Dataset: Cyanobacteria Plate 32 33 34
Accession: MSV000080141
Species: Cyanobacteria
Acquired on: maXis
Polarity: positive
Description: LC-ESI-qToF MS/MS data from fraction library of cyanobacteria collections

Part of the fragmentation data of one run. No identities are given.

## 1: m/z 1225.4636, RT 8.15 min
+++ (50-100%): [605.239 621.234]
++ (15-50%): [603.223 606.241 607.253 619.220 622.237 623.245]
+ (0-15%): [604.227 620.224]

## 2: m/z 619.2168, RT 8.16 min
+++ (50-100%): [474.241 619.218]
++ (15-50%): [472.224 473.228 475.243 489.229 490.237 500.219 534.225]
+ (0-15%): [499.211]

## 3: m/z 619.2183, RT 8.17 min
+++ (50-100%): [474.239 619.218]
++ (15-50%): [472.224 473.229 475.246 489.226 490.235 499.210 500.219 534.224]

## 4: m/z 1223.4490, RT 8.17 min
+++ (50-100%): [603.222 605.239 621.234]
++ (15-50%): [604.226 606.244 607.253 619.217 620.223 622.237]
+ (0-15%): [623.245]

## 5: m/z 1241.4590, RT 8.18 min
+++ (50-100%): [621.235]
++ (15-50%): [619.218 620.222 622.236 623.245 635.249]
+ (0-15%): [532.241 624.261 625.266 636.252]

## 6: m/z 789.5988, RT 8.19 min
+++ (50-100%): [380.314 789.595]
++ (15-50%): [116.072 184.073 381.318 439.386 455.382 787.581]
+ (0-15%): [282.278 785.561]

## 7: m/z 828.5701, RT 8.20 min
+++ (50-100%): [184.073]
++ (15-50%): [828.571]
+ (0-15%): [104.111 185.078 231.161 380.317 381.316 824.576 825.585 826.536]

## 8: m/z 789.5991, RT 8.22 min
+++ (50-100%): [380.316 439.390 789.596]
++ (15-50%): [116.070 184.072 381.321 787.578]
+ (0-15%): [265.255 313.275 563.463]

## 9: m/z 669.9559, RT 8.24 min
+++ (50-100%): [133.086 669.956]
++ (15-50%): [117.090 177.110 377.213 661.445 667.474 667.981]
+ (0-15%): [146.091 388.281]

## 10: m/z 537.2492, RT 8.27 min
+++ (50-100%): [537.251]
+ (0-15%): [129.070 296.180 449.199 463.208 464.215 478.235 479.244 493.258 520.244]

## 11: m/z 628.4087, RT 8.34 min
+++ (50-100%): [625.266 625.929 626.269 626.433 628.409]
++ (15-50%): [133.086 177.111 538.254 566.250]
+ (0-15%): [617.918]

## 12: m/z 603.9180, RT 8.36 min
+++ (50-100%): [133.086 603.918]
++ (15-50%): [177.111 595.405 595.908 601.436 601.943]
+ (0-15%): [221.138 529.221 592.923]

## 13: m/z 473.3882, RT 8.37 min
+++ (50-100%): [473.389]
++ (15-50%): [105.070 471.364]
+ (0-15%): [107.048 145.103 149.059 172.099 289.160 369.329 470.365]

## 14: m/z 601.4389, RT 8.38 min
+++ (50-100%): [133.086 592.930 593.428 601.437]
++ (15-50%): [155.097 177.112 377.216 593.931 595.402 595.901]

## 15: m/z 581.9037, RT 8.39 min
+++ (50-100%): [133.085 177.111 573.391 581.903]
++ (15-50%): [166.090 461.260 570.911 573.892 579.427 579.929]

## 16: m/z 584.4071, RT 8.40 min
+++ (50-100%): [581.904 582.403]
++ (15-50%): [133.087 177.113 461.267 573.389 573.892 582.904]
+ (0-15%): [232.129 461.759]

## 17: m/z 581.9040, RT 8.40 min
+++ (50-100%): [581.902]
++ (15-50%): [133.087 177.111 570.909 571.412 573.389 573.890 579.425 579.927]
+ (0-15%): [574.396]

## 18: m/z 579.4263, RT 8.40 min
+++ (50-100%): [133.085 177.113 570.911 571.414 573.391 573.884 579.426]
++ (15-50%): [210.114 221.138 377.211]

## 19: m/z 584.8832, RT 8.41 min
+++ (50-100%): [584.882]
++ (15-50%): [573.391 573.891 581.904 582.403 582.908]
+ (0-15%): [177.113 232.128 254.141 574.392]

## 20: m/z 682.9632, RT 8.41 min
+++ (50-100%): [682.964]
++ (15-50%): [133.085 680.484 680.988]
+ (0-15%): [111.116 177.110 184.072 672.491 674.442 674.954]

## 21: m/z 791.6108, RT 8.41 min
+++ (50-100%): [380.316 791.611]
++ (15-50%): [116.072 184.073 313.270 439.392 789.597]
+ (0-15%): [381.320 440.386 789.481]

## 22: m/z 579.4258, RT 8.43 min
+++ (50-100%): [133.085 573.390 579.424]
++ (15-50%): [166.091 177.113 461.266 570.912 571.410 571.914 573.889]

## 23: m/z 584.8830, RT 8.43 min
+++ (50-100%): [584.882]
++ (15-50%): [133.084 573.888 581.903 582.403 582.905]
+ (0-15%): [177.113 188.103 461.261 573.387]

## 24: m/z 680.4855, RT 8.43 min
+++ (50-100%): [133.086 177.111 680.483]
++ (15-50%): [144.079 184.071 210.114 221.138 657.379 671.969 674.956]

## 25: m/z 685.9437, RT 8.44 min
+++ (50-100%): [682.963 683.466 683.967 685.943]
++ (15-50%): [144.078 177.110 221.138 305.157 393.205 674.452]

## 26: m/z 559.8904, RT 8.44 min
+++ (50-100%): [559.891]
++ (15-50%): [133.085 177.112 243.149 548.901 549.398 551.376 551.879 552.380 557.411]

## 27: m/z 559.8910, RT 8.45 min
+++ (50-100%): [551.377 559.890]
++ (15-50%): [133.086 177.112 548.899 549.401 551.877 552.377 557.412 557.912]

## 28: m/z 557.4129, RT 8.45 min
+++ (50-100%): [133.086 548.901 551.377]
++ (15-50%): [177.111 276.157 313.308 439.253 549.397 551.876 557.410]

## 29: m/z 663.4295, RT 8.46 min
+++ (50-100%): [660.951 661.460 663.426]
+ (0-15%): [133.087 144.076 177.112 393.210 527.306 652.434 652.936]

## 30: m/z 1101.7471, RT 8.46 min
+++ (50-100%): [1101.743]
++ (15-50%): [1096.786 1097.794]
+ (0-15%): [133.087 134.092 177.110 1098.797 1099.791]

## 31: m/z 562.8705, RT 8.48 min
+++ (50-100%): [562.869]
++ (15-50%): [133.085 439.251 551.378 551.876 552.381 559.889 560.397 560.893]
+ (0-15%): [177.111]

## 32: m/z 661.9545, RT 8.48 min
+++ (50-100%): [133.085 177.111 652.438 652.936 658.476 659.475 661.951]
++ (15-50%): [166.089 650.463 658.975]

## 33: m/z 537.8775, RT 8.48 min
+++ (50-100%): [133.087 177.111 529.365 537.877]
++ (15-50%): [221.137 417.240 526.889 527.388 527.885 529.868]

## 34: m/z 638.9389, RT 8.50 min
+++ (50-100%): [638.939]
++ (15-50%): [133.086 636.460 636.963]
+ (0-15%): [144.076 177.113 627.944 628.448 630.427 630.925]

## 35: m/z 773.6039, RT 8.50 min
+++ (50-100%): [380.316 773.604]
++ (15-50%): [381.320 439.388]
+ (0-15%): [116.071 117.072 184.073 334.309 440.392 771.589]

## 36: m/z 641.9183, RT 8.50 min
+++ (50-100%): [638.937 639.441 641.918]
++ (15-50%): [630.426 639.286 639.939]
+ (0-15%): [133.085 144.077 177.114 640.277]

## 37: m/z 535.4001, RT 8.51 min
+++ (50-100%): [526.887 529.365]
++ (15-50%): [133.086 177.111 313.311 322.242 417.239 527.389 529.867 535.403]

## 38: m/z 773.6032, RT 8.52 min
+++ (50-100%): [380.316 773.601]
++ (15-50%): [381.320]
+ (0-15%): [116.071 184.074 265.253 336.323 439.388 440.390 771.590]

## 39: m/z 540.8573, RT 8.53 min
+++ (50-100%): [540.856]
++ (15-50%): [133.086 188.101 529.363 529.862 537.879 538.376 538.877]
+ (0-15%): [210.115 530.365]

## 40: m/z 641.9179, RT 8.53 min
+++ (50-100%): [638.937 639.439 641.917]
++ (15-50%): [144.078 177.113 630.428 639.279 639.937 640.282]
+ (0-15%): [349.181]

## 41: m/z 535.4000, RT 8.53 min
+++ (50-100%): [529.361 529.867]
++ (15-50%): [133.086 177.111 232.130 276.153 417.238 526.883 527.386 535.394]

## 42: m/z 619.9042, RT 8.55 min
+++ (50-100%): [616.925 617.428 619.905]
++ (15-50%): [531.241 591.258 608.408 608.912 617.925]
+ (0-15%): [536.242 559.233]

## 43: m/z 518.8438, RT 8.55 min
+++ (50-100%): [518.844]
++ (15-50%): [507.351 507.851 516.368]
+ (0-15%): [133.085 210.115 232.130 395.226 395.728 508.355]

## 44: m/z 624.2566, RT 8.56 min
+++ (50-100%): [531.239 549.249 559.235]
++ (15-50%): [519.235 532.241 536.240 550.252 560.233 591.260 622.026]

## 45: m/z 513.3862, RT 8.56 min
+++ (50-100%): [395.225 507.350]
++ (15-50%): [133.086 177.112 188.101 210.114 298.168 392.745 504.868 507.853]

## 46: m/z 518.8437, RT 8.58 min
+++ (50-100%): [507.852 516.360 518.844]
++ (15-50%): [133.086 144.078 188.103 232.127 254.141 507.353 516.393]

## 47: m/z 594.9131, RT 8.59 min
+++ (50-100%): [594.912]
++ (15-50%): [133.086 177.112 583.920 584.423 586.398 586.900 592.435 592.936]
+ (0-15%): [461.262]

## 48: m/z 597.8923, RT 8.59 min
+++ (50-100%): [594.911 597.893]
++ (15-50%): [586.400 595.417 595.915]
+ (0-15%): [133.085 144.077 177.112 461.264 586.898]

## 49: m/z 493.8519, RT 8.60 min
+++ (50-100%): [133.086 177.113 373.211 485.337 485.839 493.851]
++ (15-50%): [144.079 210.115 232.127 254.141]

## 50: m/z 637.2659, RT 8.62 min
+++ (50-100%): [550.258 637.265]
++ (15-50%): [491.245 551.260]
+ (0-15%): [492.247 501.229 502.234 535.233 552.264 563.228]

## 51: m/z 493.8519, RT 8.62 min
+++ (50-100%): [373.212 485.336 493.856]
++ (15-50%): [133.086 166.089 177.112 210.117 373.710 482.863 485.842]

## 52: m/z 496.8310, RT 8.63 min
+++ (50-100%): [485.841 494.567 496.830]
++ (15-50%): [133.088 177.111 373.211 373.710 485.340 486.348]
+ (0-15%): [188.104]

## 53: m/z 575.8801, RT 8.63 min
+++ (50-100%): [575.878]
++ (15-50%): [564.385 564.885 572.898 573.402 573.901]
+ (0-15%): [177.112 210.117 439.251 565.386]

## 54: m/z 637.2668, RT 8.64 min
+++ (50-100%): [550.258 637.267]
++ (15-50%): [491.244 551.261]
+ (0-15%): [492.248 501.229 505.259 535.233 552.264 563.228]

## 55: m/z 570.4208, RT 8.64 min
+++ (50-100%): [133.086 177.111 561.907 562.409 564.386 570.418]
++ (15-50%): [144.075 439.253 564.888 565.384]

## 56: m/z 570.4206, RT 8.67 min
+++ (50-100%): [221.138 561.911 564.383 564.888 570.426]
++ (15-50%): [133.088 177.110 562.415 562.912 568.469]

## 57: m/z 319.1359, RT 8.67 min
+++ (50-100%): [251.117]
++ (15-50%): [236.093 250.109 274.138]
+ (0-15%): [229.088 237.104 252.110 258.125 267.130 289.122]

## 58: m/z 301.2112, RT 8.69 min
+++ (50-100%): [258.251 301.212]
++ (15-50%): [240.240 257.247 259.254 276.261]
+ (0-15%): [96.091 239.231 251.118 275.256]

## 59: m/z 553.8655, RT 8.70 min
+++ (50-100%): [301.210 553.865]
++ (15-50%): [133.087 177.113 542.370 550.882 551.389]
+ (0-15%): [221.140 371.100 542.874]

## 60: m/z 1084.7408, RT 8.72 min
+++ (50-100%): [553.458 1084.738]
++ (15-50%): [554.461 1079.778]
+ (0-15%): [133.085 177.109 553.252 1080.788 1081.794 1082.804]

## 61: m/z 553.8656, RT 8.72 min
+++ (50-100%): [551.265]
++ (15-50%): [166.089 301.212 417.238 542.374 550.888 551.384 551.890 552.267 553.866]

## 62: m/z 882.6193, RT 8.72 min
+++ (50-100%): [882.619]
++ (15-50%): [184.072]
+ (0-15%): [249.110 351.252 549.251 591.259 609.271 697.492 878.666 879.663]

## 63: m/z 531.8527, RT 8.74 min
+++ (50-100%): [531.852]
++ (15-50%): [520.361 520.861 529.398]
+ (0-15%): [133.085 188.103 210.116 395.227 521.363 528.873]

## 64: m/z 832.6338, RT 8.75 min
+++ (50-100%): [832.634]
++ (15-50%): [133.087 184.073]
+ (0-15%): [117.090 310.198 313.274 651.455 815.611 829.568 830.567]

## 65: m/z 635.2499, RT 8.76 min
+++ (50-100%): [635.250]
++ (15-50%): [499.212 500.220 503.242 504.251 548.242 549.246 550.256 551.258]
+ (0-15%): [501.224]

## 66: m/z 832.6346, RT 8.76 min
+++ (50-100%): [832.636]
++ (15-50%): [133.085 184.073]
+ (0-15%): [103.073 125.003 439.389 651.459 815.594 816.613 830.581]

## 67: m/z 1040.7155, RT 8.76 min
+++ (50-100%): [1040.713]
++ (15-50%): [1035.762 1036.762]
+ (0-15%): [177.113 460.297 1037.766]

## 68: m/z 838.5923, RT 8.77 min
+++ (50-100%): [184.074 838.590]
++ (15-50%): [836.544]
+ (0-15%): [185.074 219.162 313.276 380.316 653.470 757.606 835.642]

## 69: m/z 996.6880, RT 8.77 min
+++ (50-100%): [996.689]
+ (0-15%): [133.084 175.093 177.112 184.071 974.699 975.703 991.732 992.735 993.741]

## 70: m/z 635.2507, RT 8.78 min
+++ (50-100%): [635.250]
++ (15-50%): [499.211 500.218 548.242 549.247 550.257]
+ (0-15%): [491.242 503.243 504.252 551.258]

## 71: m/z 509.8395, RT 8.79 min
+++ (50-100%): [509.838]
++ (15-50%): [188.102 373.210 481.264 498.346 498.847]
+ (0-15%): [133.086 144.078 232.128 507.360]

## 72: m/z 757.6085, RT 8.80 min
+++ (50-100%): [380.315 757.609]
++ (15-50%): [381.319]
+ (0-15%): [116.070 184.074 265.251 439.388 739.598 740.599 754.539]

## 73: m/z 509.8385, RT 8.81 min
+++ (50-100%): [509.838]
++ (15-50%): [373.213 498.848]
+ (0-15%): [133.085 188.101 210.115 254.141 373.710 498.343 507.360]

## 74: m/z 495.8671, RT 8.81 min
+++ (50-100%): [133.084 166.086 177.115 199.126]
++ (15-50%): [109.103 210.112 221.139 232.125 373.217 485.851]

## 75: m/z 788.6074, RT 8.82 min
+++ (50-100%): [788.608]
++ (15-50%): [184.073 380.314 786.566]
+ (0-15%): [116.069 439.389 455.380 567.445 771.576 785.547]

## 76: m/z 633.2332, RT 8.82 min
+++ (50-100%): [633.233]
++ (15-50%): [491.244 498.202 501.226 546.227 547.224 548.237 550.257]
+ (0-15%): [497.196 500.220]

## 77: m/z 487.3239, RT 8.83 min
+++ (50-100%): [487.324]
++ (15-50%): [351.198 476.331]
+ (0-15%): [133.084 144.079 188.100 351.698 476.834 481.257 485.380]

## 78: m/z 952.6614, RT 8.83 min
+++ (50-100%): [952.660]
+ (0-15%): [109.101 133.084 533.252 626.274 947.706 948.709 949.535 949.713 950.714]

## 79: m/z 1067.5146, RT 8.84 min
+++ (50-100%): [533.255 535.270]
++ (15-50%): [534.257 536.274]
+ (0-15%): [537.278]

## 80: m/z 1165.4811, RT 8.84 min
+++ (50-100%): [533.253 534.256 535.268]
++ (15-50%): [536.275 633.231]
+ (0-15%): [537.269 634.235 634.311 635.246 637.258]

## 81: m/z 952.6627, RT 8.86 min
+++ (50-100%): [952.663]
+ (0-15%): [97.067 123.118 219.156 328.123 610.453 947.716 948.708 949.555 949.714]

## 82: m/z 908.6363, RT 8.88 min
+++ (50-100%): [908.635]
+ (0-15%): [184.072 538.257 625.265 903.660 904.575 904.686 905.576 905.690 906.572]

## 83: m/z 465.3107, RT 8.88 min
+++ (50-100%): [465.312]
+ (0-15%): [137.133 177.111 210.116 329.238 329.685 437.235 454.323 454.817 463.420]

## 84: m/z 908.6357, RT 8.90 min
+++ (50-100%): [908.636]
+ (0-15%): [175.135 184.072 200.162 625.259 626.266 904.564 904.682 905.568 905.640]

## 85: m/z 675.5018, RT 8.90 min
+++ (50-100%): [675.501]
+ (0-15%): [141.057 173.122 380.313 403.304 500.457 671.930 672.484 672.528 673.485]

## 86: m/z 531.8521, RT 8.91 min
+++ (50-100%): [507.273]
++ (15-50%): [149.058 419.351 434.243 435.255 447.217 461.232 474.237 506.231 531.850]

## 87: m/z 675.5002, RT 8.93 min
+++ (50-100%): [675.501]
++ (15-50%): [673.499]
+ (0-15%): [223.158 403.291 672.484 672.552 673.440]

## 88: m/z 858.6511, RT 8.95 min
+++ (50-100%): [184.073 858.651]
++ (15-50%): [133.085 177.113]
+ (0-15%): [97.100 117.087 841.629 842.618 855.585 856.650]

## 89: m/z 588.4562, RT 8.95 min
+++ (50-100%): [588.454]
++ (15-50%): [211.137]
+ (0-15%): [105.069 177.112 473.324 511.375 555.238 585.439 586.438 586.490]

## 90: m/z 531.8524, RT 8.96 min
+++ (50-100%): [435.252 507.275]
++ (15-50%): [107.048 149.059 419.353 447.217 461.264 505.264 506.232 529.409]

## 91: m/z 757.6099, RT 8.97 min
+++ (50-100%): [380.317 757.610]
++ (15-50%): [381.320 439.389]
+ (0-15%): [116.071 265.252 440.392 739.600 740.603 755.596]

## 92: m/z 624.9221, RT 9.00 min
+++ (50-100%): [622.030]
++ (15-50%): [623.031 623.282]
+ (0-15%): [175.136 540.006 558.019 591.262 609.500 622.497 624.924]

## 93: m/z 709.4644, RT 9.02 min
+++ (50-100%): [709.464]
+ (0-15%): [137.101 147.101 184.079 219.161 380.320 667.423 705.527 706.492 706.939]

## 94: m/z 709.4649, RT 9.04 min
+++ (50-100%): [709.465]
+ (0-15%): [173.113 181.100 184.072 294.187 667.426 668.429 706.519 707.448 707.578]

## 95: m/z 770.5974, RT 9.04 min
+++ (50-100%): [380.316]
++ (15-50%): [184.073 381.318 439.390 455.382 605.490 687.533 727.563 770.599]
+ (0-15%): [647.498]

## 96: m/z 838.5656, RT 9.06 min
+++ (50-100%): [184.074]
++ (15-50%): [838.562]
+ (0-15%): [175.130 196.074 219.153 236.150 439.387 835.523 835.629 836.541]

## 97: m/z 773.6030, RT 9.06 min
+++ (50-100%): [380.316 773.604]
++ (15-50%): [381.318 439.389]
+ (0-15%): [116.071 184.074 440.390 455.384 687.531 727.558]

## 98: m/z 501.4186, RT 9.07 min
+++ (50-100%): [501.419]
+ (0-15%): [105.070 160.111 184.072 397.357 398.362 499.354 499.419]

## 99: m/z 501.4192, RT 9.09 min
+++ (50-100%): [501.419]
+ (0-15%): [105.069 177.115 265.167 397.360 498.454 499.366 499.404]

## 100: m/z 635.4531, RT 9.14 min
+++ (50-100%): [503.242 535.271 552.275 579.259 621.269 635.457]
++ (15-50%): [465.227 466.233 580.267 595.286]
